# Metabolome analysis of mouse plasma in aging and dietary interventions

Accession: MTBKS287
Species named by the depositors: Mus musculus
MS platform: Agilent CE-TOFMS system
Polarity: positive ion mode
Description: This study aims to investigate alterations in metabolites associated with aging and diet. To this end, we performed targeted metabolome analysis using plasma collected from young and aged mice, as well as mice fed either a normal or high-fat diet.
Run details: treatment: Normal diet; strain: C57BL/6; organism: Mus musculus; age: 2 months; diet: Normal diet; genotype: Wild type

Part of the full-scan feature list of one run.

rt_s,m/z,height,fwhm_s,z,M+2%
1634,66.676,4.4e3,5,-,-
1634,66.488,5.3e3,4,-,-
1634,87.080,2.6e3,13,-,-
1637,311.260,4.0e3,7,-,-
1638,153.035,6.3e3,5,-,-
1638,116.986,4.8e3,5,-,-
1638,151.088,4.1e3,6,-,-
1638,66.785,3.9e3,11,-,-
1638,83.149,2.9e3,21,-,-
1638,297.245,2.6e3,9,-,-
1639,66.024,8.7e3,6,-,-
1639,66.804,3.8e3,8,-,-
1640,68.021,4.1e3,7,-,-
1640,66.493,5.1e3,4,-,-
1642,385.291,3.1e3,12,-,-
1642,179.028,2.6e3,569,-,-
1642,153.030,6.9e3,44,-,-
1643,69.000,5.0e3,9,-,-
1644,66.488,5.2e3,6,-,-
1644,135.027,2.6e3,5,-,-
1645,107.069,3.9e3,4,-,-
1646,65.944,9.6e3,6,-,-
1648,425.213,6.7e3,5,-,-
1648,297.239,2.7e3,12,-,-
1648,129.034,2.6e3,26,-,-
1648,68.997,5.5e3,13,-,-
1648,68.022,3.9e3,13,-,-
1650,64.017,3.8e3,33,-,-
1650,135.023,2.9e3,6,-,-
1650,67.370,2.6e3,5,-,-
1650,66.230,8.7e3,14,-,-
1650,116.996,6.4e3,4,-,-
1650,85.027,5.6e3,1761,-,-
1650,165.063,5.1e3,13,-,-
1650,195.018,2.6e3,5,-,-
1651,134.997,6.3e3,112,-,-
1652,66.691,4.2e3,5,-,-
1652,69.000,4.8e3,7,-,-
1652,66.860,3.4e3,10,-,-
1652,67.025,3.3e3,7,-,-
1653,377.329,3.6e3,508,-,-
1653,64.984,2.7e3,5,-,-
1654,93.052,2.9e3,47,-,-
1654,297.245,2.6e3,16,-,-
1657,66.436,6.1e3,5,-,-
1658,64.020,3.6e3,7,-,-
1659,107.072,3.4e3,11,-,-
1660,116.996,5.6e3,14,-,-
1660,66.719,4.3e3,5,-,-
1660,66.917,3.3e3,3,-,-
1661,66.230,8.5e3,6,-,-
1662,55.037,1.0e4,5,-,-
1662,385.291,2.6e3,37,-,-
1662,67.209,3.2e3,5,-,-
1665,66.160,1.3e4,3,-,-
1666,66.465,5.7e3,7,-,-
1666,165.063,4.9e3,12,-,-
1667,64.016,3.4e3,11,-,-
1667,67.238,2.9e3,6,-,-
1667,68.072,2.6e3,6,-,-
1669,66.615,4.4e3,8,-,-
1669,93.052,2.9e3,12,-,-
1670,66.253,7.9e3,4,-,-
1670,182.033,3.2e3,69,-,-
1670,65.944,9.4e3,7,-,-
1670,153.030,7.2e3,19,-,-
1671,66.521,5.3e3,4,-,-
1672,83.149,2.6e3,15,-,-
1673,66.940,3.3e3,3,-,-
1674,297.239,3.0e3,24,-,-
1674,67.261,2.7e3,8,-,-
1676,66.973,3.2e3,10,-,-
1676,425.220,7.0e3,33,-,-
1679,67.026,3.4e3,7,-,-
1680,107.072,3.9e3,41,-,-
1680,66.267,8.2e3,7,-,-
1681,68.022,4.1e3,12,-,-
1682,68.998,5.7e3,123,-,-
1684,64.018,4.0e3,20,-,-
1684,66.488,5.3e3,5,-,-
1685,116.986,4.7e3,4,-,-
1685,67.021,3.4e3,7,-,-
1686,67.162,3.5e3,4,-,-
1686,67.209,3.1e3,11,-,-
1686,93.052,2.7e3,20,-,-
1687,68.067,2.9e3,8,-,-
1688,66.728,3.8e3,3,-,-
1688,66.181,1.3e4,5,-,-
1688,487.358,3.6e3,245,-,-
1688,135.027,3.1e3,30,-,-
1688,83.149,2.6e3,4,-,-
1690,116.991,6.1e3,4,-,-
1690,162.991,5.1e3,12,-,-
1690,66.399,6.0e3,9,-,-
1692,153.035,6.0e3,10,-,-
1692,67.025,3.2e3,8,-,-
1694,66.446,5.7e3,5,-,-
1694,297.239,2.7e3,8,-,-
1694,66.879,3.4e3,7,-,-
1695,64.979,2.8e3,12,-,-
1696,65.874,1.1e4,5,-,-
1696,153.030,7.1e3,41,-,-
1696,66.766,3.9e3,7,-,-
1696,162.995,3.7e3,4,-,-
1696,64.016,3.4e3,5,-,-
1696,182.033,3.3e3,70,-,-
1697,66.181,1.3e4,5,-,-
1697,66.855,3.7e3,4,-,-
1698,151.095,4.2e3,53,-,-
1698,51.106,2.6e3,64,-,-
1699,66.024,8.9e3,4,-,-
1699,116.996,5.6e3,36,-,-
1699,97.211,2.6e3,6,-,-
1700,66.997,3.2e3,5,-,-
1700,66.653,4.5e3,4,-,-
1701,55.037,1.0e4,19,-,-
1701,83.149,2.7e3,9,-,-
1702,93.048,2.7e3,3,-,-
1704,66.992,3.3e3,8,-,-
1705,67.026,3.2e3,10,-,-
1706,125.039,2.8e3,448,-,-
1707,66.549,5.1e3,5,-,-
1708,66.005,8.8e3,7,-,-
1709,64.980,2.8e3,7,-,-
1710,65.977,9.1e3,4,-,-
1710,66.681,4.2e3,5,-,-
1710,107.069,3.9e3,4,-,-
1710,66.954,3.3e3,6,-,-
1712,93.052,2.7e3,4,-,-
1713,68.022,4.1e3,28,-,-
1713,66.926,3.5e3,11,-,-
1713,297.239,2.9e3,21,-,-
1714,66.028,8.9e3,9,-,-
1714,135.027,3.0e3,9,-,-
1714,66.230,8.1e3,21,-,-
1716,67.138,4.1e3,8,-,-
1716,162.995,4.0e3,13,-,-
1717,66.568,4.8e3,5,-,-
1720,425.219,6.8e3,54,-,-
1720,67.200,3.1e3,7,-,-
1721,93.049,2.7e3,3,-,-
1722,66.587,4.9e3,5,-,-
1722,83.149,3.1e3,20,-,-
1722,151.095,4.1e3,37,-,-
1722,87.080,2.6e3,15,-,-
1724,66.160,1.3e4,9,-,-
1724,162.990,4.3e3,33,-,-
1724,66.024,8.5e3,3,-,-
1725,66.385,6.3e3,9,-,-
1726,66.230,8.1e3,5,-,-
1726,66.540,5.1e3,6,-,-
1728,487.358,3.3e3,192,-,-
1729,67.276,2.7e3,5,-,-
1730,311.254,4.7e3,15,-,-
1731,107.069,3.5e3,5,-,-
1733,67.308,2.7e3,5,-,-
1734,93.049,2.7e3,11,-,-
1734,65.939,9.5e3,7,-,-
1735,151.089,4.1e3,5,-,-
1736,67.171,3.6e3,7,-,-
1737,182.038,2.6e3,11,-,-
1738,153.034,5.7e3,3,-,-
1738,66.160,1.3e4,7,-,-
1738,297.239,2.9e3,17,-,-
1740,66.408,5.8e3,7,-,-
1740,66.973,3.2e3,4,-,-
1741,153.030,6.8e3,93,-,-
1741,87.081,2.7e3,55,-,-
1742,66.432,5.7e3,5,-,-
1742,97.216,2.6e3,5,-,-
1743,158.089,3.4e3,1142,-,-
1743,135.027,2.8e3,22,-,-
1744,66.625,4.4e3,5,-,-
1744,67.285,2.7e3,5,-,-
1744,66.024,8.7e3,5,-,-
1744,67.266,2.6e3,5,-,-
1746,107.069,3.7e3,7,-,-
1748,297.245,2.8e3,16,-,-
1750,66.230,9.6e3,13,-,-
1750,66.950,3.3e3,4,-,-
1750,83.149,2.8e3,23,-,-
1752,66.540,5.0e3,6,-,-
1752,151.088,4.0e3,5,-,-
1752,67.238,2.9e3,5,-,-
1753,66.206,9.0e3,6,-,-
1753,64.020,3.6e3,5,-,-
1754,182.038,2.6e3,5,-,-
1754,116.996,5.0e3,11,-,-
1754,66.709,4.0e3,3,-,-
1755,107.072,3.7e3,47,-,-
1755,66.888,3.7e3,7,-,-
1756,66.249,7.7e3,6,-,-
1758,155.031,7.2e3,159,-,-
1760,297.238,2.7e3,5,-,-
1763,93.052,2.8e3,39,-,-
1763,97.211,2.6e3,6,-,-
1764,151.095,4.3e3,41,-,-
1764,134.997,6.2e3,42,-,-
1764,66.681,4.3e3,5,-,-
1764,84.962,3.2e3,108,-,-
